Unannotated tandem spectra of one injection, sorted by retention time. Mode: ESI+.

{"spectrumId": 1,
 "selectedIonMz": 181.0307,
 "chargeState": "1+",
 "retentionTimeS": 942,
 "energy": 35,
 "mass": [116.989,134.999,153.009,158.015,176.025,181.031],
 "relInt": [4,83,100,33,48,4]}

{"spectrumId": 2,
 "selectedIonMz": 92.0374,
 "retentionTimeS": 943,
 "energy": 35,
 "mass": [52.019,65.027,66.022,79.056,79.107,79.115,89.924,92.037],
 "relInt": [100,13,11,10,9,9,10,17]}

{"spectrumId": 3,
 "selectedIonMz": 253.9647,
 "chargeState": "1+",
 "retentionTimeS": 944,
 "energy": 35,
 "mass": [60.072,71.099,136.000,149.985,177.026,212.938,230.949,245.724,248.947,253.965],
 "relInt": [8,8,11,8,9,92,100,9,51,21]}

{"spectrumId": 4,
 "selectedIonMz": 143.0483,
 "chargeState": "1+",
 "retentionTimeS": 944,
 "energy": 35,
 "mass": [60.951,60.958,64.092,95.050,114.115,119.988,120.024,120.033,136.046,137.998],
 "relInt": [20,12,12,17,12,31,58,21,13,100]}

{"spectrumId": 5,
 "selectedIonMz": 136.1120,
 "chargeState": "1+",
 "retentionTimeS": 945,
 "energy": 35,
 "mass": [121.089,136.112],
 "relInt": [2,100]}

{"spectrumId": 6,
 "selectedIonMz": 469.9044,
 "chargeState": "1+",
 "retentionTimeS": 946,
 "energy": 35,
 "mass": [103.090,181.797,203.862,216.030,216.041,258.232,283.934,288.928,306.937,371.915],
 "relInt": [13,14,14,13,100,14,19,16,16,26]}

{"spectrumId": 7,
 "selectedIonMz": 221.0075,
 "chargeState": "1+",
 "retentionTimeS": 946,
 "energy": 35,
 "mass": [100.025,118.035,156.981,162.099,174.991,179.981,192.949,194.940,197.992,216.003],
 "relInt": [39,46,21,28,22,49,25,67,100,19]}

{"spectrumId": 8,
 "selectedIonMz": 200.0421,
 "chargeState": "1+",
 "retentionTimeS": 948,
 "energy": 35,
 "mass": [132.966,136.000,150.976,152.974,154.011,159.016,176.951,177.027,194.925,194.987],
 "relInt": [19,48,26,21,52,43,19,100,91,32]}

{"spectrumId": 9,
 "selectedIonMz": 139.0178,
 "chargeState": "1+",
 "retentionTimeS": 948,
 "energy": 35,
 "mass": [56.966,97.992,116.002,126.889,133.123],
 "relInt": [100,13,15,7,8]}

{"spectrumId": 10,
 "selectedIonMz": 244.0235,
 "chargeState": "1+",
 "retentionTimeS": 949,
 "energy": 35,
 "mass": [100.025,118.035,179.981,197.992,202.997,215.956,221.008,233.967,238.935,238.972],
 "relInt": [29,25,41,100,20,16,22,16,8,17]}

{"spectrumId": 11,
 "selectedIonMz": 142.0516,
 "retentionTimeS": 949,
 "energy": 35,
 "mass": [74.971,90.088,96.053,101.026,105.960,118.991,119.036,136.996,137.001,137.905],
 "relInt": [14,13,21,23,14,15,24,100,21,14]}

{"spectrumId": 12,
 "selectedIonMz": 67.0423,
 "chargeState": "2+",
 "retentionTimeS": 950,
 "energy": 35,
 "mass": [56.703,64.328,69.657,72.657,72.748,82.924,83.011,100.944,103.260,129.152],
 "relInt": [77,86,78,86,81,91,100,78,82,86]}

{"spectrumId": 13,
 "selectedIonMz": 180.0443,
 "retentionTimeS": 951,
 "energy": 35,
 "mass": [56.966,97.992,100.025,116.002,134.013,134.999,152.023,153.009,157.028,174.992],
 "relInt": [53,17,12,50,100,17,25,19,9,11]}

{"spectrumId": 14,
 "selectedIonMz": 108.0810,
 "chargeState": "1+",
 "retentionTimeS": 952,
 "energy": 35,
 "mass": [52.007,57.997,78.083,80.102,81.045,91.010,108.081],
 "relInt": [2,2,2,2,2,2,100]}

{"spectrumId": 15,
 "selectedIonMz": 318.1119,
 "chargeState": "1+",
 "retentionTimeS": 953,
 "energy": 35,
 "mass": [248.044,254.033,270.064,272.044,272.080,288.075,289.924,290.090,295.096,313.106],
 "relInt": [44,22,16,15,16,19,16,76,75,100]}

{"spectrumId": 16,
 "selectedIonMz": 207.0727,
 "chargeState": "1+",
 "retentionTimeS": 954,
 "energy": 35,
 "mass": [100.025,118.035,120.032,143.030,161.041,162.968,166.046,184.013,198.970,202.023],
 "relInt": [37,21,20,100,31,18,32,16,26,30]}

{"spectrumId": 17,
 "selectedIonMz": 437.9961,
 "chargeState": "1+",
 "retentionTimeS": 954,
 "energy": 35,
 "mass": [53.048,56.003,83.045,139.947,204.055,239.148,261.110,274.959,301.978,427.872],
 "relInt": [33,26,25,31,34,32,30,65,40,100]}

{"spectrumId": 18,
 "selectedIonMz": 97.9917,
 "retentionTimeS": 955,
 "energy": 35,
 "mass": [56.966],
 "relInt": [100]}

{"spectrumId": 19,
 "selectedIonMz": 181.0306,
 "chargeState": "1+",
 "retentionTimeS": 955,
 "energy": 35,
 "mass": [116.989,134.999,153.009,158.015,176.025,181.031],
 "relInt": [4,81,100,34,52,3]}

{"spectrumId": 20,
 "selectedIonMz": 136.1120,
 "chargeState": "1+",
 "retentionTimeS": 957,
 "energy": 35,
 "mass": [121.089,136.112],
 "relInt": [2,100]}

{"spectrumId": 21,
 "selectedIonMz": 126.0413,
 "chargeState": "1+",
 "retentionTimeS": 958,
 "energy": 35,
 "mass": [85.052,101.025,102.022,103.020,103.026,119.036,120.033,121.015,121.030,121.036],
 "relInt": [33,84,90,21,75,45,100,77,15,67]}

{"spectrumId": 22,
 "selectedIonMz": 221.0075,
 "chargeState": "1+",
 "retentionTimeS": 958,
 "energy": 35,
 "mass": [100.025,118.035,156.981,162.099,174.991,179.981,194.940,197.992,212.951,216.003],
 "relInt": [36,33,23,34,43,44,100,87,25,21]}

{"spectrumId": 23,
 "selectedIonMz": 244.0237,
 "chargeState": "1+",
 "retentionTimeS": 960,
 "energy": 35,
 "mass": [100.025,118.035,179.981,197.992,202.997,215.956,221.008,233.967,238.934,238.972],
 "relInt": [39,25,43,100,19,23,21,21,12,19]}

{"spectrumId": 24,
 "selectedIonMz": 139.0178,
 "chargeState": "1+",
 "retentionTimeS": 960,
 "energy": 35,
 "mass": [56.966,75.980,76.963,97.992,111.917,116.002,117.982,134.012],
 "relInt": [100,9,7,14,8,15,8,19]}

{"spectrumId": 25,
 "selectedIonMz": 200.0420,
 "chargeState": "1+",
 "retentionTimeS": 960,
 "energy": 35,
 "mass": [134.999,136.000,150.976,152.974,153.009,154.010,159.016,177.026,194.925,194.987],
 "relInt": [24,53,40,26,20,72,57,100,77,57]}

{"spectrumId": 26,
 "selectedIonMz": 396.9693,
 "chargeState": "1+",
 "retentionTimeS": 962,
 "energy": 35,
 "mass": [59.061,75.942,158.838,192.989,211.000,216.005,217.146,234.015,301.978,379.370],
 "relInt": [18,17,18,38,20,24,100,30,21,18]}

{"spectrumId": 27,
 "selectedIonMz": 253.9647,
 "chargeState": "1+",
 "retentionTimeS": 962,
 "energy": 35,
 "mass": [97.865,135.990,143.143,173.040,180.063,212.938,230.949,248.946,248.959,253.965],
 "relInt": [5,5,6,5,5,100,94,37,7,17]}

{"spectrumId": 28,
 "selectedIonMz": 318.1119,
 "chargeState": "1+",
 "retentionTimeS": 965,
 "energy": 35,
 "mass": [230.033,248.044,254.033,270.065,272.079,288.074,289.924,290.090,295.096,313.106],
 "relInt": [16,45,25,19,15,17,17,68,67,100]}

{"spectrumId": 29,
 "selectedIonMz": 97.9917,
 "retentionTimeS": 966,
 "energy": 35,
 "mass": [56.966],
 "relInt": [100]}

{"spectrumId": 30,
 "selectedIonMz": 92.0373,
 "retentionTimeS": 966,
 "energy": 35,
 "mass": [52.019,65.027,74.061,92.037],
 "relInt": [100,24,10,15]}

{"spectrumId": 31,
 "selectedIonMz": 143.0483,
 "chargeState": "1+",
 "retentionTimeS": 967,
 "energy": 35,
 "mass": [60.958,72.917,73.069,95.049,97.008,102.022,119.988,120.024,120.033,137.998],
 "relInt": [24,12,13,12,18,14,38,49,21,100]}

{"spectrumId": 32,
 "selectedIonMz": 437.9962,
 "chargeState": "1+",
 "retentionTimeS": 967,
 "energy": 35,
 "mass": [64.972,67.018,119.954,214.113,239.148,274.960,302.003,370.761,399.416,427.871],
 "relInt": [7,7,7,100,10,21,11,9,7,12]}

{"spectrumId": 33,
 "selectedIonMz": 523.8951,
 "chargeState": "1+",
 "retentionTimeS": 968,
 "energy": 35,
 "mass": [74.036,182.975,226.952,239.747,265.874,396.155,420.028,437.327,448.838],
 "relInt": [73,72,88,100,68,79,73,82,89]}

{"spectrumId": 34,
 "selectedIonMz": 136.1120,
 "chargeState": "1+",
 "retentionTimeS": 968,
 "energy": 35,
 "mass": [121.089,136.112],
 "relInt": [2,100]}

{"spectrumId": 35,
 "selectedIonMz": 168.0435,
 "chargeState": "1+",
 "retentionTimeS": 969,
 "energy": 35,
 "mass": [84.012,102.022,120.033,122.012,125.038,140.022,145.028,163.020,163.038,168.044],
 "relInt": [5,69,58,30,6,16,100,11,30,10]}

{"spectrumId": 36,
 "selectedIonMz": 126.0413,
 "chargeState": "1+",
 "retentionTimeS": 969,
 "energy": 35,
 "mass": [85.051,100.025,101.025,102.022,103.026,109.005,119.036,120.033,121.015,121.036],
 "relInt": [31,16,62,90,100,19,56,61,62,76]}

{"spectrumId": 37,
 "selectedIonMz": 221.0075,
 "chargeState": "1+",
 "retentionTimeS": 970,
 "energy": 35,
 "mass": [100.025,118.035,156.981,162.099,174.992,179.981,192.990,194.940,197.992,212.951],
 "relInt": [22,23,18,35,42,26,15,100,65,21]}

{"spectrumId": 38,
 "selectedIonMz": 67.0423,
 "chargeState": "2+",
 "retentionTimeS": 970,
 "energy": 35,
 "mass": [50.137,55.431,59.452,67.042,71.569,79.489,92.836,123.671],
 "relInt": [58,64,75,67,70,68,74,100]}

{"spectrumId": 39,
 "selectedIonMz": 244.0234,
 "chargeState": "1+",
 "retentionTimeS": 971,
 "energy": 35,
 "mass": [100.025,118.035,179.981,197.992,202.997,215.956,221.008,233.967,238.934,238.972],
 "relInt": [33,26,41,100,17,21,15,20,12,19]}

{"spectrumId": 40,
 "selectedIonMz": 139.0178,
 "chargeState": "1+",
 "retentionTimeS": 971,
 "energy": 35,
 "mass": [56.966,97.992,116.002,134.013],
 "relInt": [100,14,13,18]}

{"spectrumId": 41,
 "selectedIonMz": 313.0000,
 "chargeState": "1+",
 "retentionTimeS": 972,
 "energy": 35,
 "mass": [91.055,134.999,149.023,153.010,158.015,176.026,199.042,220.877,286.906,289.941],
 "relInt": [100,38,54,20,32,76,22,37,36,34]}

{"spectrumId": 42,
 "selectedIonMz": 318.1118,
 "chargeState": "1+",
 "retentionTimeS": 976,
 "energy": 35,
 "mass": [248.044,254.033,270.064,272.044,272.080,289.924,290.090,295.096,313.106,318.112],
 "relInt": [45,25,20,19,16,20,79,79,100,18]}

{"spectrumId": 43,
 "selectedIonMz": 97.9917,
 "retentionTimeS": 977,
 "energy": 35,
 "mass": [56.966],
 "relInt": [100]}

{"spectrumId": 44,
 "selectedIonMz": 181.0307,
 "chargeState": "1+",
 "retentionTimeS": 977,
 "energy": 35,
 "mass": [116.989,134.999,153.009,158.015,176.025,181.031],
 "relInt": [4,87,100,34,50,3]}

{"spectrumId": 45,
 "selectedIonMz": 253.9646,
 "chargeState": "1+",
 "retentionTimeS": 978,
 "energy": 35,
 "mass": [51.928,52.976,113.876,122.137,212.938,230.949,248.947,253.965],
 "relInt": [4,3,5,4,89,100,37,13]}

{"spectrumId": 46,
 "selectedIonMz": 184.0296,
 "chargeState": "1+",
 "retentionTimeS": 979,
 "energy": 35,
 "mass": [86.097,119.988,125.000,136.996,137.998,155.007,156.008,161.013,161.041,179.024],
 "relInt": [41,22,28,25,100,32,77,24,33,37]}

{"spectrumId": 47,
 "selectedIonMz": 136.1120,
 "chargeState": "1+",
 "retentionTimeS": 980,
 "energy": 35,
 "mass": [121.089,136.112],
 "relInt": [2,100]}

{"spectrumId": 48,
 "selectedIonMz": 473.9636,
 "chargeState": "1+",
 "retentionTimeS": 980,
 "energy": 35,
 "mass": [74.034,76.034,128.901,154.025,266.956,290.956,301.997,347.862,376.902,452.034],
 "relInt": [44,53,47,49,51,47,100,60,50,52]}

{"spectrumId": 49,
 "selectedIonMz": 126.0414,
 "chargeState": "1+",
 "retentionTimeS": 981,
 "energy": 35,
 "mass": [85.051,100.025,101.026,102.022,103.026,119.036,120.033,120.838,121.015,121.036],
 "relInt": [21,13,46,100,63,40,61,13,63,68]}

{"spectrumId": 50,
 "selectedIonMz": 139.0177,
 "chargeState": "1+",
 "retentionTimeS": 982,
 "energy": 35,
 "mass": [56.966,70.910,97.992,116.002,134.012],
 "relInt": [100,9,10,14,20]}

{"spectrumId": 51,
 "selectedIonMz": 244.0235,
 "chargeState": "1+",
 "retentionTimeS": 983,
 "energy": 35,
 "mass": [100.025,118.035,179.981,197.992,202.997,215.957,221.008,233.967,238.935,238.972],
 "relInt": [43,29,42,100,20,18,21,17,12,16]}

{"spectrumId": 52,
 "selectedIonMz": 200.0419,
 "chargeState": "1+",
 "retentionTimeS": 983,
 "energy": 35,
 "mass": [134.999,136.000,150.977,152.974,154.011,159.016,177.027,194.925,194.987,200.042],
 "relInt": [30,61,37,32,100,59,94,43,73,27]}

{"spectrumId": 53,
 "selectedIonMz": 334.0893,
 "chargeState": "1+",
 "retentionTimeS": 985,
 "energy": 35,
 "mass": [54.035,180.866,286.042,288.058,306.068,311.074,328.903,329.085],
 "relInt": [4,5,8,100,73,16,21,10]}

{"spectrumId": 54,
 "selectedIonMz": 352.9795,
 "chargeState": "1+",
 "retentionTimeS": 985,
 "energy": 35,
 "mass": [117.116,188.060,192.990,211.000,216.006,234.016,239.021,314.748,326.886,329.766],
 "relInt": [22,22,94,100,65,63,29,21,26,22]}

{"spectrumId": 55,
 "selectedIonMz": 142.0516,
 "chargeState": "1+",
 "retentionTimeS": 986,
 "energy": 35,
 "mass": [61.061,64.052,82.032,96.053,97.944,101.025,128.109,136.996,137.002],
 "relInt": [11,12,11,32,12,18,14,100,29]}

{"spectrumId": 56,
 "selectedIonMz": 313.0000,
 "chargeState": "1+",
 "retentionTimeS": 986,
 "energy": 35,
 "mass": [91.055,134.999,149.023,153.009,158.015,176.025,181.031,289.940,304.917,307.938],
 "relInt": [100,30,42,25,48,64,24,37,24,26]}

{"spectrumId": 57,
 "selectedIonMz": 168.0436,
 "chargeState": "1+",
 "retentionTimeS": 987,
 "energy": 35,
 "mass": [102.022,120.033,122.012,125.038,140.022,143.049,145.028,163.020,163.038,168.044],
 "relInt": [88,69,31,6,18,6,100,14,39,11]}

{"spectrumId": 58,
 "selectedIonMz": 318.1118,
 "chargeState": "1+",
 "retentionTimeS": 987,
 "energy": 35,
 "mass": [215.061,248.044,254.033,270.064,272.044,288.075,290.090,295.096,313.106,318.112],
 "relInt": [21,43,23,21,14,17,75,69,100,14]}

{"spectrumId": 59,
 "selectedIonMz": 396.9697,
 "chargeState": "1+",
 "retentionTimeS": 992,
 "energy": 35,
 "mass": [66.997,104.892,192.990,216.006,234.016,248.049,284.722,326.885,370.900,379.382],
 "relInt": [59,57,82,95,100,58,55,57,94,59]}

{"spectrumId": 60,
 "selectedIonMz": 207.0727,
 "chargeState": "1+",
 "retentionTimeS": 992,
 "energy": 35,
 "mass": [72.952,100.025,102.978,118.035,143.030,161.041,198.971,202.959],
 "relInt": [15,27,14,24,100,21,22,15]}

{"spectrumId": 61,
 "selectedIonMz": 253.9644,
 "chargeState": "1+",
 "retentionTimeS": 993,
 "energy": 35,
 "mass": [129.163,160.860,188.118,212.938,216.246,230.949,231.067,248.947,249.078,253.964],
 "relInt": [3,3,4,77,26,100,4,39,11,11]}

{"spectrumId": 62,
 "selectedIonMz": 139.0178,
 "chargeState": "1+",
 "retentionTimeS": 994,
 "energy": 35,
 "mass": [52.080,56.966,67.000,80.093,97.992,116.002,118.137,129.058,129.091,134.012],
 "relInt": [8,100,7,8,20,22,8,7,8,14]}

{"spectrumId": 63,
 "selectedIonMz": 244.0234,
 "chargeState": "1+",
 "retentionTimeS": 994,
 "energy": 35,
 "mass": [100.025,118.035,179.981,197.992,202.997,215.956,221.008,233.967,238.934,238.972],
 "relInt": [36,30,46,100,20,20,20,24,14,28]}

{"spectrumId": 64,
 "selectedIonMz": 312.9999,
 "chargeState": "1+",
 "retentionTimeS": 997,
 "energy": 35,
 "mass": [91.055,134.999,149.023,158.015,176.025,181.031,199.041,286.906,289.940,304.917],
 "relInt": [100,25,39,37,66,19,33,28,29,22]}

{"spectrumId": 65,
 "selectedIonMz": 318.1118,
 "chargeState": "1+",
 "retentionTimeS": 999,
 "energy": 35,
 "mass": [230.033,248.044,254.033,270.064,272.044,272.080,288.075,290.091,295.096,313.106],
 "relInt": [16,47,25,20,15,14,16,75,59,100]}

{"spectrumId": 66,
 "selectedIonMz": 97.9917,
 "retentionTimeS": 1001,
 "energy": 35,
 "mass": [56.966],
 "relInt": [100]}

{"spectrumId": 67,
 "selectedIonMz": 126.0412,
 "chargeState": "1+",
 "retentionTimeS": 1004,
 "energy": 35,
 "mass": [72.908,85.051,101.022,101.025,102.022,103.026,119.036,120.033,121.015,121.036],
 "relInt": [18,26,22,100,95,85,45,75,84,59]}

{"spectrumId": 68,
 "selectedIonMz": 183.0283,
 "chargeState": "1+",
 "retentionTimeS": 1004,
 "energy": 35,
 "mass": [110.071,118.986,136.000,136.996,153.009,154.010,155.007,160.012,178.023,183.028],
 "relInt": [2,3,4,74,3,4,100,28,48,3]}

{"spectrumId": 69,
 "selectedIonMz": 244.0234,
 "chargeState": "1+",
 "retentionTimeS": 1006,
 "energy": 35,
 "mass": [100.025,118.035,179.981,197.992,202.997,215.957,221.008,233.967,238.935,238.973],
 "relInt": [32,25,37,100,14,18,19,20,8,13]}

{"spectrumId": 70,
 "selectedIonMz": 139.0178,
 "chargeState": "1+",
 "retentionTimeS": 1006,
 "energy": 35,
 "mass": [56.966,90.118,97.992,116.002,134.013],
 "relInt": [100,6,16,25,16]}

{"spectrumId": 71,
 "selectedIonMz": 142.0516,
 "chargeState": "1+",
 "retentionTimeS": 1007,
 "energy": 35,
 "mass": [75.879,77.948,96.053,103.030,117.981,119.036,136.996,137.001],
 "relInt": [11,11,22,11,10,18,100,20]}

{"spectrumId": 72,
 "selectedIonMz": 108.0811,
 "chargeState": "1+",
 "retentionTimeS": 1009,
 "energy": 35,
 "mass": [56.973,73.875,108.081],
 "relInt": [2,2,100]}

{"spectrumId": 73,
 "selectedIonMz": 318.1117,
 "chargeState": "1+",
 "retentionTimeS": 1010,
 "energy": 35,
 "mass": [230.033,248.044,254.033,270.064,272.043,272.080,290.091,295.096,313.107,318.112],
 "relInt": [13,44,28,17,18,15,82,68,100,13]}

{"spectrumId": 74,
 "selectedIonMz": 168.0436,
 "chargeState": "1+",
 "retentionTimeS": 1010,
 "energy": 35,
 "mass": [102.022,120.033,122.012,125.038,140.022,143.048,145.028,163.020,163.038,168.043],
 "relInt": [79,65,28,6,13,6,100,10,36,11]}

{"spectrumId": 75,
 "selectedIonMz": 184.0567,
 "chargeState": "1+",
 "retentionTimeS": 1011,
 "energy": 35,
 "mass": [86.097,117.051,125.000,136.997,137.998,155.007,156.008,161.014,161.041,179.024],
 "relInt": [37,22,27,32,100,42,96,28,31,42]}

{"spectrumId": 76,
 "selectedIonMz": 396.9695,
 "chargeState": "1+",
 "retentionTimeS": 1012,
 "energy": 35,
 "mass": [192.990,211.000,215.063,216.006,234.016,239.021,270.952,283.172,325.851,326.887],
 "relInt": [25,19,100,30,16,15,12,12,12,12]}

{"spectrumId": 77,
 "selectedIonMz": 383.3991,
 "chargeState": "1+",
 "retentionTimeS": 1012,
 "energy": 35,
 "mass": [199.842,248.946,264.924,266.957,267.959,290.925],
 "relInt": [26,44,38,100,29,46]}

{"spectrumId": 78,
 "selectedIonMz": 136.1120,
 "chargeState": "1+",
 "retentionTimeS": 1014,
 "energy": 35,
 "mass": [121.089,136.112],
 "relInt": [2,100]}

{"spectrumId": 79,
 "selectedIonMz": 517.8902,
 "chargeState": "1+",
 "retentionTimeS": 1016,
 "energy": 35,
 "mass": [63.976,69.917,91.930,162.998,190.923,217.863,259.790,372.070,387.966,473.133],
 "relInt": [100,85,91,81,83,86,81,88,96,83]}

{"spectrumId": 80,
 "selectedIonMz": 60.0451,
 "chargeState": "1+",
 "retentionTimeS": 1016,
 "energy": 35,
 "mass": [60.045,60.058,60.064],
 "relInt": [100,19,57]}

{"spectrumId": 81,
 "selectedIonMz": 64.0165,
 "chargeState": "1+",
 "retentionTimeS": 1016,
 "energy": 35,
 "mass": [53.084,60.454,61.484,61.741,62.119],
 "relInt": [82,100,99,91,74]}

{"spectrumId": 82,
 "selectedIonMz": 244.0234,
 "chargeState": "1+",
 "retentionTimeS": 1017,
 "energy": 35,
 "mass": [100.025,118.035,179.981,197.992,202.997,215.957,221.008,233.967,238.934,238.972],
 "relInt": [34,30,42,100,15,20,17,24,15,20]}

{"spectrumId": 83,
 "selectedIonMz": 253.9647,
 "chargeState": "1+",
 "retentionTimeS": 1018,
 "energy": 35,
 "mass": [84.973,130.853,166.841,176.091,206.258,212.938,226.908,230.949,248.947,253.965],
 "relInt": [4,3,3,4,4,83,4,100,43,10]}

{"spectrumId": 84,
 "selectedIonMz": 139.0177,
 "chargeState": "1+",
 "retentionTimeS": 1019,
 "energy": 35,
 "mass": [55.923,56.966,58.026,59.938,97.992,116.002,134.012,135.111],
 "relInt": [8,100,9,8,17,21,16,7]}

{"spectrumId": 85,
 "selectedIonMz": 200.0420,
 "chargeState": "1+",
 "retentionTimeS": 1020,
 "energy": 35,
 "mass": [75.101,136.000,150.976,152.974,153.010,154.010,159.016,177.026,194.924,194.987],
 "relInt": [17,73,34,31,17,87,69,100,36,64]}

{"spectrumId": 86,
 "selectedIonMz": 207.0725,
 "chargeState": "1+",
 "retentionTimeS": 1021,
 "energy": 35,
 "mass": [100.025,118.036,120.014,143.030,143.036,161.041,190.998,195.998,198.971],
 "relInt": [24,18,14,100,14,31,12,11,29]}

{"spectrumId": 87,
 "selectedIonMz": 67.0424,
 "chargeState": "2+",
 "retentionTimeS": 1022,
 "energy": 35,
 "mass": [63.565,67.043,69.625,82.794,84.375,85.126,106.768,119.848,120.569,123.693],
 "relInt": [87,100,89,80,85,80,81,92,86,97]}

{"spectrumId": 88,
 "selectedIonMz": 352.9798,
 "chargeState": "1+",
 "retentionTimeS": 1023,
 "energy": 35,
 "mass": [192.989,211.000,216.005,219.015,219.027,234.016,239.021,265.954,326.885,345.973],
 "relInt": [89,99,100,38,61,67,25,22,39,23]}

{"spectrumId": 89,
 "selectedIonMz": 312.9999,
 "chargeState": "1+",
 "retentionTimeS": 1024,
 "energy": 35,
 "mass": [91.055,134.999,149.023,158.015,176.025,181.031,220.201,286.906,289.941,304.917],
 "relInt": [100,17,36,33,50,16,29,18,20,29]}

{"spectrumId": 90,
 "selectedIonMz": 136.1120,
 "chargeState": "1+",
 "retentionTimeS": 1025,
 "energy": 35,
 "mass": [121.089,136.112],
 "relInt": [2,100]}

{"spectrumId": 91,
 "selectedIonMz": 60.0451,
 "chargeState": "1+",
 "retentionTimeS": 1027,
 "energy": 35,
 "mass": [60.045,60.058,60.064],
 "relInt": [100,15,46]}

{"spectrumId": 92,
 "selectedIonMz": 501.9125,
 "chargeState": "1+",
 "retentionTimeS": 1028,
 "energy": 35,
 "mass": [52.928,86.990,125.962,159.102,179.096,209.778,226.933,250.980,294.330],
 "relInt": [32,35,38,39,36,37,31,100,34]}

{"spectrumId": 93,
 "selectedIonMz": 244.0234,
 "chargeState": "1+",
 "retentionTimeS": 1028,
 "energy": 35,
 "mass": [100.025,118.035,179.981,197.992,202.997,215.956,221.007,233.967,238.935,238.973],
 "relInt": [41,34,36,100,14,23,15,15,14,18]}

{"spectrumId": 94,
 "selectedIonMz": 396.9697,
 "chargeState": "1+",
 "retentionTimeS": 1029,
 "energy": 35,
 "mass": [69.932,192.989,201.187,211.000,216.005,234.016,301.996,326.886,370.897,379.447],
 "relInt": [43,100,41,79,62,76,44,44,39,45]}

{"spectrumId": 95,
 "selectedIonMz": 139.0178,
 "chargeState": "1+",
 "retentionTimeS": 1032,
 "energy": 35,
 "mass": [56.966,56.993,75.965,87.970,89.866,96.078,97.992,100.121,116.002],
 "relInt": [100,9,10,11,9,11,21,9,21]}

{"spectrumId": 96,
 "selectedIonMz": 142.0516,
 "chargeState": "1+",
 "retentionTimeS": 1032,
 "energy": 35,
 "mass": [96.053,101.026,119.036,125.849,136.997,137.002],
 "relInt": [24,13,11,8,100,15]}

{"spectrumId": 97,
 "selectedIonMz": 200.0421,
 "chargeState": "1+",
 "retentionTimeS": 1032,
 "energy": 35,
 "mass": [132.966,136.000,150.976,154.010,159.016,176.951,176.980,177.026,194.924,194.986],
 "relInt": [18,48,39,71,43,15,22,100,23,62]}

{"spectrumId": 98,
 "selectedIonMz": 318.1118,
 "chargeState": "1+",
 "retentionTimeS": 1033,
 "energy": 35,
 "mass": [230.033,248.044,254.033,270.064,272.044,272.080,288.075,290.090,295.096,313.106],
 "relInt": [11,43,26,15,15,14,17,70,69,100]}

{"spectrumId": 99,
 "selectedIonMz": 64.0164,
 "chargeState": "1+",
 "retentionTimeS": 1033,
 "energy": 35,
 "mass": [51.879,53.934,57.602,64.019],
 "relInt": [77,82,80,100]}

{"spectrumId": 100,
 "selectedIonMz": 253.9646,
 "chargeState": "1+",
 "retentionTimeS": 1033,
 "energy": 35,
 "mass": [105.057,146.140,176.109,198.121,212.938,230.949,248.947,253.964],
 "relInt": [3,4,3,3,79,100,39,12]}

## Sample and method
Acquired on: Q Exactive
Preparation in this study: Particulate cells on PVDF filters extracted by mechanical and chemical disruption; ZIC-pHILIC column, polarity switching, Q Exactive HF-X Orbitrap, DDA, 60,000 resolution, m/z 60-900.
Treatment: 13C7,15N-labelled homarine
Method: HILIC positive mode DDA
Latitude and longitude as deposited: 48.15 N, 123.01 W
Time: 48 hours
Setting: Puget Sound seawater, 8 m depth, summer
Dose: 90 nM
Material: marine particulate matter on filter
Study: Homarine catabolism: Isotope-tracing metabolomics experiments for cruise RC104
